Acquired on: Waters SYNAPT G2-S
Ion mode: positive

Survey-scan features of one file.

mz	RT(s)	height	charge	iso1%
391.032	841	5.6e2	-	-
229.093	841	7.1e2	-	-
715.019	841	4.2e2	-	-
603.036	842	5.0e2	-	-
442.037	842	7.1e2	-	-
505.024	842	3.8e2	-	-
1196.026	843	4.5e2	-	-
550.033	843	4.0e2	-	-
711.024	843	5.4e2	-	-
660.035	844	4.4e2	-	-
714.027	844	6.0e2	-	-
554.034	844	4.8e2	-	-
611.022	845	3.9e2	-	-
498.031	846	3.6e2	-	-
450.026	846	5.6e2	-	-
332.312	846	3.8e2	-	-
711.039	847	5.2e2	-	-
1196.014	848	5.5e2	-	-
1198.028	848	5.8e2	-	-
606.031	849	3.6e2	-	-
1036.028	850	5.2e2	-	-
182.181	850	4.6e2	-	-
229.095	851	4.9e2	-	-
554.027	851	5.3e2	-	-
336.036	852	4.2e2	-	-
662.026	853	4.1e2	-	-
1190.044	853	5.0e2	-	-
609.025	854	5.8e2	-	-
717.024	854	4.0e2	1	60
332.315	854	3.9e2	-	-
552.033	854	6.5e2	-	-
605.036	854	6.8e2	-	-
445.033	855	6.4e2	-	-
150.105	855	4.0e2	-	-
715.024	856	7.3e2	-	-
609.030	856	4.1e2	-	-
656.034	856	3.8e2	-	-
393.031	856	6.5e2	-	-
550.037	856	6.1e2	-	-
660.029	856	5.6e2	-	-
340.031	857	5.5e2	-	-
660.035	857	5.5e2	-	-
338.033	857	6.8e2	-	-
1196.026	857	4.5e2	-	-
711.040	857	4.4e2	-	-
603.036	858	4.0e2	-	-
150.105	858	3.9e2	-	-
714.027	859	6.1e2	-	-
395.027	859	5.2e2	-	-
1192.032	859	4.1e2	-	-
1033.029	859	3.8e2	-	-
336.036	862	3.9e2	-	-
1194.030	863	5.4e2	-	-
472.530	863	4.1e2	-	-
658.031	864	7.1e2	1	20
717.022	864	3.7e2	-	-
660.034	864	4.1e2	-	-
447.028	865	3.9e2	-	-
712.031	865	6.5e2	-	-
603.040	865	4.0e2	-	-
505.021	866	3.6e2	-	-
714.027	866	6.3e2	-	-
660.030	867	5.6e2	-	-
712.036	867	4.8e2	-	-
1192.028	868	4.2e2	-	-
552.032	869	5.8e2	-	-
662.027	869	4.3e2	-	-
660.034	871	3.7e2	-	-
1194.019	871	4.5e2	-	-
1032.033	871	4.0e2	-	-
609.026	872	5.2e2	-	-
714.030	872	5.5e2	-	-
609.031	872	4.0e2	-	-
336.036	872	3.8e2	-	-
1196.021	872	5.6e2	-	-
554.029	873	5.5e2	-	-
608.029	873	3.8e2	-	-
715.031	873	5.9e2	-	-
550.035	874	4.6e2	-	-
391.033	876	6.5e2	-	-
603.035	876	4.6e2	-	-
897.377	878	4.5e2	-	-
709.040	878	3.7e2	-	-
229.094	878	3.6e2	-	-
340.030	879	5.3e2	-	-
715.020	879	3.6e2	-	-
338.033	880	6.7e2	-	-
712.030	881	5.7e2	-	-
1035.021	881	5.0e2	-	-
150.105	882	5.0e2	-	-
1194.030	882	5.2e2	-	-
711.033	883	7.1e2	-	-
1033.031	883	4.4e2	-	-
1031.033	883	5.4e2	-	-
445.030	883	4.3e2	-	-
607.035	883	6.5e2	-	-
447.030	884	3.9e2	-	-
715.026	884	6.6e2	-	-
1196.028	884	4.2e2	-	-
1192.039	884	5.9e2	-	-
